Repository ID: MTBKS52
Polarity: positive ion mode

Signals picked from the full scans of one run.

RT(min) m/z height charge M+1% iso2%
16.40 719.712 2.3e1 - - -
16.40 676.680 8.8e1 - - -
16.41 102.082 4.4e1 - - -
16.42 726.712 2.4e1 - - -
16.42 341.260 2.3e1 - - -
16.42 722.785 1.6e1 - - -
16.43 508.485 8.6e1 - - -
16.43 129.992 3.8e1 - - -
16.43 728.691 3.3e1 - - -
16.43 100.509 3.2e1 - - -
16.43 149.932 2.2e1 - - -
16.44 793.560 6.7e1 - - -
16.44 523.489 4.1e1 - - -
16.44 521.500 3.8e1 - - -
16.44 495.476 3.2e1 - - -
16.45 633.613 8.4e1 - - -
16.45 583.584 7.2e1 - - -
16.45 610.195 6.3e1 - - -
16.45 656.598 6.0e1 - - -
16.45 689.665 5.1e1 - - -
16.45 141.968 5.0e1 - - -
16.46 430.915 7.2e1 - - -
16.46 506.458 3.9e1 - - -
16.46 634.877 3.8e1 - - -
16.46 575.517 8.0e1 - - -
16.46 158.967 7.1e1 - - -
16.46 678.673 6.9e1 - - -
16.46 670.641 5.1e1 - - -
16.47 397.322 7.6e1 - - -
16.47 802.723 2.3e1 - - -
16.48 690.688 8.6e1 - - -
16.49 566.898 4.0e1 - - -
16.50 658.632 8.6e1 - - -
16.50 539.525 7.0e1 - - -
16.50 572.524 6.4e1 - - -
16.50 679.679 4.2e1 - - -
16.50 684.597 4.0e1 - - -
16.50 129.987 3.3e1 - - -
16.51 619.588 7.6e1 - - -
16.51 649.658 6.3e1 - - -
16.51 643.593 4.8e1 - - -
16.51 591.553 7.3e1 - - -
16.51 690.678 6.5e1 - - -
16.51 399.306 4.8e1 - - -
16.51 675.640 4.8e1 - - -
16.51 103.960 3.0e1 - - -
16.52 496.488 7.8e1 - - -
16.52 520.481 7.6e1 - - -
16.52 494.473 4.9e1 - - -
16.52 111.525 1.8e1 - - -
16.53 565.554 8.0e1 - - -
16.53 603.555 6.2e1 - - -
16.53 313.246 2.7e1 - - -
16.54 529.538 2.4e1 - - -
16.54 761.772 1.7e1 - - -
16.55 666.662 7.3e1 - - -
16.55 186.985 2.9e1 - - -
16.56 512.524 7.9e1 - - -
16.56 563.534 7.4e1 - - -
16.56 556.561 6.9e1 - - -
16.56 327.242 1.5e1 - - -
16.56 146.977 4.8e1 - - -
16.57 712.681 4.8e1 - - -
16.57 482.464 4.0e1 - - -
16.57 698.663 4.0e1 - - -
16.58 466.443 2.4e1 - - -
16.59 542.550 4.0e1 - - -
16.59 355.282 3.3e1 - - -
16.60 644.621 8.9e1 - - -
16.60 633.607 7.0e1 - - -
16.60 566.890 6.0e1 - - -
16.60 326.858 2.4e1 - - -
16.61 623.609 8.0e1 - - -
16.61 705.786 1.9e1 - - -
16.62 668.594 3.6e1 - - -
16.62 589.549 7.3e1 - - -
16.62 498.909 5.4e1 - - -
16.62 112.017 3.7e1 - - -
16.62 497.477 3.0e1 - - -
16.62 673.883 2.3e1 - - -
16.62 515.420 1.9e1 - - -
16.63 577.534 7.6e1 - - -
16.63 575.529 6.8e1 - - -
16.64 593.571 8.8e1 - - -
16.64 600.564 6.6e1 - - -
16.64 720.714 3.4e1 - - -
16.64 657.580 3.3e1 - - -
16.64 102.090 3.1e1 - - -
16.66 462.847 2.2e1 - - -
16.67 399.315 4.6e1 - - -
16.67 103.955 2.3e1 - - -
16.67 567.564 8.1e1 - - -
16.67 577.563 7.4e1 - - -
16.67 637.636 6.5e1 - - -
16.67 149.025 3.2e1 - - -
16.68 572.507 6.0e1 - - -
16.68 518.460 5.3e1 - - -
16.68 728.688 4.2e1 - - -
16.68 702.831 3.7e1 - - -
16.69 520.490 6.8e1 - - -
16.69 587.522 6.0e1 - - -
16.69 149.928 1.6e1 - - -
16.70 570.560 8.2e1 - - -
16.70 586.542 7.1e1 - - -
16.70 631.592 6.1e1 - - -
16.70 496.484 5.9e1 - - -
16.70 542.543 5.3e1 - - -
16.70 469.916 3.4e1 - - -
16.70 679.579 2.2e1 - - -
16.71 539.520 6.0e1 - - -
16.71 742.693 3.0e1 - - -
16.72 498.499 6.2e1 - - -
16.73 628.594 6.8e1 - - -
16.73 553.531 6.6e1 - - -
16.73 647.623 6.2e1 - - -
16.73 668.578 3.3e1 - - -
16.74 560.507 8.4e1 - - -
16.74 186.156 2.3e1 - - -
16.75 619.581 8.3e1 - - -
16.75 406.333 7.1e1 - - -
16.75 492.458 4.4e1 - - -
16.75 463.367 1.7e1 - - -
16.76 639.597 6.5e1 - - -
16.77 690.696 8.7e1 - - -
16.77 642.594 6.7e1 - - -
16.78 593.562 7.6e1 - - -
16.78 443.338 4.7e1 - - -
16.79 539.507 7.4e1 - - -
16.80 561.515 5.8e1 - - -
16.81 532.480 6.1e1 - - -
16.81 597.588 6.0e1 - - -
16.81 802.783 2.6e1 - - -
16.82 628.595 8.7e1 - - -
16.82 614.540 6.7e1 - - -
16.82 707.700 3.1e1 - - -
16.83 696.640 3.8e1 - - -
16.84 506.458 5.0e1 - - -
16.84 521.480 4.8e1 - - -
16.84 722.527 2.6e1 - - -
16.84 510.499 8.1e1 - - -
16.84 508.492 6.6e1 - - -
16.84 651.652 6.5e1 - - -
16.84 700.660 6.0e1 - - -
16.84 679.690 5.0e1 - - -
16.84 480.441 3.3e1 - - -
16.84 491.423 3.0e1 - - -
16.85 469.918 3.5e1 - - -
16.87 600.544 8.0e1 - - -
16.87 611.595 6.4e1 - - -
16.87 605.905 2.9e1 - - -
16.87 147.929 1.9e1 - - -
16.88 586.531 6.3e1 - - -
16.89 539.526 7.3e1 - - -
16.89 551.520 6.9e1 - - -
16.89 566.893 6.8e1 - - -
16.89 665.670 5.9e1 - - -
16.89 498.501 5.8e1 - - -
16.89 406.322 6.2e1 - - -
16.89 521.489 5.0e1 - - -
16.89 584.483 2.8e1 - - -
16.89 489.408 2.4e1 - - -
16.90 560.526 8.6e1 - - -
16.90 563.536 7.2e1 - - -
16.90 511.501 3.9e1 - - -
16.90 505.440 3.0e1 - - -
16.91 553.539 8.5e1 - - -
16.91 560.505 6.9e1 - - -
16.91 631.590 6.7e1 - - -
16.91 549.528 5.9e1 - - -
16.91 535.483 4.7e1 - - -
16.91 732.735 3.7e1 - - -
16.91 906.871 2.7e1 - - -
16.91 938.792 2.5e1 - - -
16.92 692.677 6.7e1 - - -
16.92 657.629 3.7e1 - - -
16.92 502.439 3.5e1 - - -
16.92 681.588 2.1e1 - - -
16.93 577.549 9.0e1 - - -
16.94 688.654 7.4e1 - - -
16.94 605.881 3.5e1 - - -
16.94 355.269 3.1e1 - - -
16.95 660.617 8.7e1 - - -
16.95 480.448 3.7e1 - - -
16.95 485.365 3.1e1 - - -
16.95 656.616 7.3e1 - - -
16.95 589.563 6.3e1 - - -
16.95 401.941 2.8e1 - - -
16.96 394.302 3.5e1 - - -
16.96 391.268 3.0e1 - - -
16.97 129.987 3.5e1 - - -
16.98 600.550 8.2e1 - - -
16.98 802.806 3.4e1 - - -
16.98 597.468 3.4e1 - - -
16.99 561.514 6.8e1 - - -
16.99 407.332 3.6e1 - - -
17.00 507.449 2.8e1 - - -
17.01 626.520 3.4e1 - - -
17.01 102.086 3.0e1 - - -
17.02 597.604 8.4e1 - - -
17.02 617.560 6.4e1 - - -
